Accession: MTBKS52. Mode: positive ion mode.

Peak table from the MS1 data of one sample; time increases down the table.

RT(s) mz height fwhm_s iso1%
868 417.244 6.1e0 4 -
868 548.492 4.1e0 4 -
868 271.099 2.0e1 6 -
868 137.965 9.1e0 6 -
868 185.988 8.1e0 4 -
869 314.282 2.2e1 5 -
869 378.360 1.4e1 4 -
869 591.585 4.1e0 5 -
869 284.916 2.8e1 21 -
869 485.288 1.8e1 5 -
869 449.276 1.7e1 7 -
869 443.318 1.0e1 5 -
869 138.973 9.1e0 4 -
869 493.458 6.1e0 3 -
870 285.912 9.1e0 3 -
870 484.257 6.1e0 5 -
870 140.996 4.2e1 16 -
870 115.969 2.8e1 8 -
871 685.131 1.2e1 8 -
871 103.964 6.2e0 4 -
871 546.523 5.1e0 5 -
871 639.139 2.3e1 11 -
871 110.016 1.7e1 4 -
871 114.017 7.1e0 7 -
872 182.964 3.5e1 4 -
872 145.959 3.0e1 4 -
872 290.614 1.6e1 9 -
872 313.902 1.1e1 4 -
872 620.625 1.1e1 4 -
873 314.274 1.7e1 4 -
873 102.507 4.1e0 4 -
873 271.096 1.6e1 5 -
873 572.512 6.1e0 4 -
874 142.990 2.2e1 2 -
874 110.020 2.0e1 23 -
874 550.542 8.1e0 4 -
874 117.959 1.0e1 6 -
874 468.281 9.1e0 5 -
874 758.556 3.0e0 4 -
875 449.267 2.4e1 3 -
875 158.964 1.7e1 10 -
875 453.797 1.2e1 5 -
875 526.436 9.1e0 8 -
875 113.963 8.4e0 3 -
875 508.487 1.0e1 4 -
875 580.576 1.0e1 8 -
876 149.027 8.1e0 5 -
876 101.074 2.6e1 5 -
876 256.263 2.6e1 6 -
876 565.553 9.1e0 3 -
876 272.097 4.1e0 4 -
877 622.611 1.0e1 5 -
877 927.237 1.0e1 3 -
878 102.132 1.2e1 4 -
878 246.883 8.1e0 5 -
878 271.101 2.3e1 4 -
878 285.911 9.1e0 4 -
879 687.122 1.4e1 3 -
879 101.507 1.0e1 5 -
879 640.113 8.1e0 4 -
879 141.987 4.4e1 11 -
879 223.993 3.2e1 3 -
879 478.439 9.1e0 7 -
880 284.914 2.8e1 4 -
880 496.483 1.0e1 4 -
880 125.967 6.1e0 4 -
880 503.433 4.1e0 6 -
880 449.260 1.6e1 5 -
880 158.971 1.5e1 6 -
880 367.627 9.1e0 4 -
880 291.626 7.1e0 3 -
880 668.348 6.1e0 4 -
881 311.260 4.2e1 14 -
881 270.102 3.6e1 6 -
881 564.546 1.1e1 4 -
881 182.189 1.0e1 4 -
881 616.389 7.1e0 5 -
881 368.123 5.1e0 4 -
881 651.683 4.1e0 4 -
881 245.887 3.5e1 4 -
881 639.124 2.0e1 6 -
881 506.470 1.2e1 6 -
881 422.382 8.1e0 3 -
881 146.985 8.1e0 4 -
881 583.616 7.1e0 5 -
881 737.404 7.1e0 6 -
881 109.518 6.1e0 5 -
882 100.010 1.9e1 3 -
882 532.472 1.3e1 4 -
882 453.784 8.3e0 5 -
882 655.323 8.1e0 5 -
882 448.263 4.2e1 3 -
882 244.893 1.2e1 4 -
882 101.010 1.2e1 13 -
882 660.624 6.1e0 5 -
882 795.551 4.6e0 4 -
882 435.282 3.0e0 5 -
883 548.513 1.5e1 9 -
883 568.583 1.3e1 5 -
883 101.505 1.0e1 3 -
883 159.966 3.0e0 3 -
883 164.000 3.0e0 4 -
883 256.922 1.7e1 4 -
883 606.584 9.1e0 4 -
884 507.262 2.2e1 4 -
884 138.978 1.6e1 3 -
884 616.626 5.1e0 4 -
884 314.280 1.9e1 10 -
884 504.464 1.0e1 5 -
884 270.600 7.1e0 9 -
885 245.887 2.5e1 5 -
885 113.969 1.1e1 4 -
885 588.535 9.4e0 3 -
886 552.557 1.8e1 6 -
886 550.526 1.3e1 11 -
886 182.195 1.0e1 4 -
886 448.259 4.1e1 4 -
887 145.955 2.6e1 8 -
887 271.097 2.0e1 5 -
887 142.991 2.3e1 15 -
887 543.218 1.2e1 5 -
887 540.552 1.1e1 3 -
887 1083.562 8.9e0 3 -
887 687.122 8.1e0 6 -
887 185.983 7.1e0 7 -
887 927.199 6.5e0 3 -
888 113.965 8.1e0 5 -
888 101.006 7.1e0 3 -
888 302.973 1.7e1 2 -
888 494.810 1.3e1 6 -
888 600.408 9.1e0 4 -
888 304.976 8.1e0 4 -
888 354.937 6.1e0 7 -
888 507.491 4.7e0 5 -
889 286.915 2.0e1 7 -
889 636.642 1.4e1 4 -
889 172.997 7.1e0 4 -
890 284.914 3.8e1 4 -
890 100.015 2.2e1 9 -
890 282.283 2.2e1 7 -
890 520.490 1.6e1 4 -
890 102.129 1.3e1 4 -
890 313.898 1.1e1 9 -
890 138.982 9.3e0 6 -
890 113.965 8.1e0 5 -
890 187.989 8.1e0 7 -
890 124.962 7.1e0 5 -
891 270.103 3.1e1 4 -
891 302.983 1.9e1 4 -
891 109.521 5.1e0 2 -
891 110.018 1.8e1 13 -
891 468.458 1.4e1 3 -
891 422.386 7.1e0 5 -
892 536.511 1.6e1 5 -
892 616.583 8.1e0 3 -
893 422.380 6.1e0 6 -
893 158.968 1.7e1 8 -
893 117.964 1.6e1 7 -
893 648.642 1.0e1 3 -
893 630.592 1.0e1 4 -
894 610.636 9.5e0 5 -
894 154.973 8.1e0 5 -
894 584.622 5.1e0 3 -
894 552.538 1.9e1 4 -
894 283.286 9.1e0 3 -
895 505.259 4.2e1 7 -
895 483.286 1.0e1 6 -
895 111.622 5.4e0 5 -
895 142.993 3.3e1 5 -
895 543.208 1.3e1 6 -
895 484.479 1.1e1 5 -
895 113.101 7.1e0 5 -
896 186.982 4.4e1 3 -
896 223.988 4.0e1 3 -
896 101.011 2.4e1 3 -
896 311.263 2.3e1 5 -
896 138.979 1.9e1 5 -
896 512.509 1.4e1 7 -
896 519.473 6.1e0 5 -
896 241.889 2.9e1 6 -
896 101.967 1.4e1 3 -
897 687.132 1.0e1 8 -
897 124.968 4.2e0 3 -
897 633.638 1.0e1 3 -
897 521.486 9.1e0 5 -
897 673.629 8.1e0 6 -
897 688.675 6.4e0 4 -
898 114.014 1.9e1 5 -
898 658.637 1.1e1 4 -
898 569.585 5.1e0 3 -
898 552.552 2.1e1 6 -
898 524.526 1.7e1 6 -
898 624.649 1.1e1 5 -
899 606.583 1.6e1 4 -
899 582.585 1.6e1 2 -
899 662.673 1.6e1 4 -
899 146.982 1.3e1 8 -
899 609.604 1.2e1 6 -
900 596.606 1.3e1 3 -
900 505.467 5.8e0 2 -
900 100.959 2.0e1 6 -
900 125.974 1.2e1 4 -
901 101.073 4.3e1 15 -
901 630.601 1.6e1 5 -
901 468.448 1.1e1 7 -
901 215.891 9.1e0 4 -
901 110.018 2.8e1 9 -
901 141.957 2.5e1 2 -
901 156.991 2.2e1 10 -
901 578.567 2.0e1 4 -
901 494.477 1.6e1 3 -
901 664.658 1.1e1 6 -
901 551.541 9.1e0 4 -
902 580.595 2.1e1 5 -
902 498.515 1.2e1 7 -
902 520.495 2.5e1 5 -
902 540.556 2.0e1 3 -
902 466.272 1.5e1 4 -
902 102.509 1.5e1 14 -
902 113.516 1.3e1 9 -
902 927.253 1.1e1 9 -
902 645.609 7.1e0 4 -
902 600.607 6.1e0 3 -
903 494.812 2.1e1 5 -
903 102.129 1.6e1 11 -
903 546.501 1.9e1 5 -
903 604.579 1.9e1 5 -
903 581.558 1.5e1 5 -
903 554.569 1.3e1 4 -
903 111.402 5.1e0 6 -
904 735.462 2.0e1 4 -
904 154.965 1.4e1 7 -
904 586.565 1.2e1 4 -
904 124.968 1.0e1 4 -
904 651.654 8.1e0 5 -
904 550.529 2.5e1 6 -
904 505.261 2.4e1 5 -
904 178.997 1.4e1 3 -
904 490.437 5.1e0 6 -
904 673.642 5.1e0 5 -
905 117.963 2.8e1 25 -
905 618.605 1.7e1 5 -
905 579.573 1.7e1 4 -
905 149.942 9.8e0 4 -
905 598.642 8.9e0 5 -
906 574.538 1.7e1 5 -
906 549.524 1.3e1 3 -
906 607.609 1.2e1 4 -
906 101.509 4.3e1 28 -
906 110.021 3.5e1 6 -
906 578.564 2.3e1 4 -
906 482.466 1.9e1 5 -
906 646.634 1.4e1 4 -
906 167.992 1.3e1 4 -
907 241.892 2.9e1 5 -
907 113.967 2.1e1 18 -
907 147.954 1.7e1 3 -
907 674.659 1.5e1 4 -
907 286.915 3.2e1 9 -
907 128.957 8.1e0 4 -
908 146.987 2.2e1 6 -
908 622.629 2.1e1 8 -
908 560.532 1.6e1 3 -
909 568.597 2.1e1 5 -
909 103.959 2.1e1 8 -
909 540.532 1.7e1 4 -
909 504.453 1.1e1 5 -
909 207.019 8.1e0 4 -
910 101.010 4.2e1 26 -
910 506.478 1.8e1 9 -
910 102.129 1.8e1 4 -
910 648.644 1.4e1 3 -
910 183.965 1.4e1 4 -
910 505.466 4.5e0 3 -
910 465.258 2.3e1 6 -
910 302.902 1.6e1 7 -
910 637.309 1.4e1 6 -
911 548.517 2.1e1 3 -
911 565.538 1.5e1 8 -
911 549.521 1.4e1 5 -
911 561.528 1.3e1 7 -
911 567.568 1.3e1 3 -
911 402.832 1.0e1 4 -
911 165.995 3.9e1 6 -
911 138.980 3.1e1 20 -
911 113.521 1.5e1 7 -
912 640.665 8.1e0 5 -
912 507.271 4.1e1 19 -
912 538.540 3.3e1 16 -
913 562.534 2.8e1 5 -
913 449.264 1.3e1 9 -
913 552.545 3.3e1 12 -
913 554.555 2.9e1 5 -
913 313.904 2.1e1 4 -
914 621.624 1.5e1 3 -
914 715.214 1.5e1 3 -
914 518.464 1.4e1 11 -
914 182.187 1.3e1 5 -
914 256.919 2.7e1 4 -
914 591.265 2.1e1 4 -
914 302.903 1.5e1 4 -
914 111.700 1.3e1 7 -
915 453.783 3.6e1 8 -
915 532.492 1.7e1 5 -
915 183.965 1.6e1 3 -
915 480.443 1.4e1 4 -
915 584.607 1.0e1 4 -
915 508.487 2.7e1 7 -
915 562.544 2.4e1 4 -
915 652.648 1.6e1 5 -
915 928.281 1.2e1 3 -
915 105.958 6.1e0 5 -
916 592.577 3.5e1 4 -
916 580.581 3.0e1 8 -
916 590.244 1.5e1 4 -
917 114.016 3.7e1 27 -
917 522.513 2.5e1 6 -
917 576.540 2.5e1 6 -
917 112.084 1.4e1 5 -
917 702.684 1.3e1 4 -
917 595.602 2.2e1 6 -
917 185.986 1.5e1 7 -
917 137.966 1.3e1 10 -
917 605.589 1.3e1 6 -
917 109.520 1.1e1 25 -
917 100.433 8.1e0 5 -
918 165.994 3.4e1 9 -
918 593.588 1.8e1 4 -
918 715.204 1.7e1 5 -
918 102.508 1.4e1 3 -
918 540.544 3.5e1 7 -
918 522.504 3.1e1 6 -
918 524.520 2.9e1 9 -
918 636.649 2.5e1 6 -
918 544.490 9.6e0 5 -
918 131.531 9.1e0 6 -
919 606.600 2.8e1 10 -
919 534.499 2.4e1 10 -
919 563.540 2.0e1 9 -
919 927.247 1.5e1 8 -
919 178.994 1.1e1 4 -
919 215.895 1.0e1 6 -
919 111.896 9.9e0 5 -
919 620.616 3.0e1 6 -
919 589.562 1.4e1 3 -
919 110.523 5.1e0 5 -
920 508.481 2.3e1 7 -
920 100.959 1.7e1 4 -
920 201.977 1.1e1 7 -
920 576.562 2.8e1 6 -
920 286.906 2.3e1 9 -
920 582.591 1.9e1 6 -
920 483.462 1.1e1 4 -
921 538.530 3.9e1 7 -
921 498.500 1.9e1 4 -
921 565.547 1.6e1 7 -
922 578.564 3.2e1 6 -
922 156.990 1.8e1 10 -
922 591.567 1.6e1 9 -
922 558.498 1.5e1 4 -
922 566.565 4.3e1 26 -
922 520.488 2.4e1 5 -
922 620.609 2.2e1 4 -
922 621.607 1.9e1 4 -
922 484.486 1.7e1 4 -
922 476.403 7.1e0 4 -
923 313.911 2.0e1 4 -
923 535.503 1.7e1 4 -
923 163.982 7.1e0 5 -
923 548.525 3.1e1 10 -
923 146.979 3.0e1 3 -
923 602.561 1.9e1 13 -
923 188.977 1.6e1 4 -
923 647.638 1.4e1 5 -
923 112.441 8.1e0 5 -
924 536.520 3.1e1 9 -
924 603.548 1.6e1 6 -
924 244.884 1.6e1 4 -
924 590.569 3.5e1 5 -
924 635.612 1.9e1 8 -
924 124.967 1.2e1 10 -
924 541.555 9.1e0 5 -
925 507.269 3.5e1 5 -
925 138.977 2.2e1 5 -
925 672.656 1.7e1 7 -
925 594.606 3.4e1 5 -
925 165.995 3.1e1 3 -
925 674.641 1.7e1 7 -
926 338.349 3.1e1 5 -
926 102.131 2.5e1 4 -
926 103.960 1.9e1 8 -
926 334.310 1.4e1 6 -
926 569.587 1.4e1 6 -
926 105.957 9.0e0 4 -
926 550.527 3.4e1 5 -
926 494.479 2.4e1 2 -
926 637.657 1.8e1 4 -
927 580.587 3.6e1 3 -
927 638.658 2.4e1 5 -
927 140.964 1.9e1 3 -
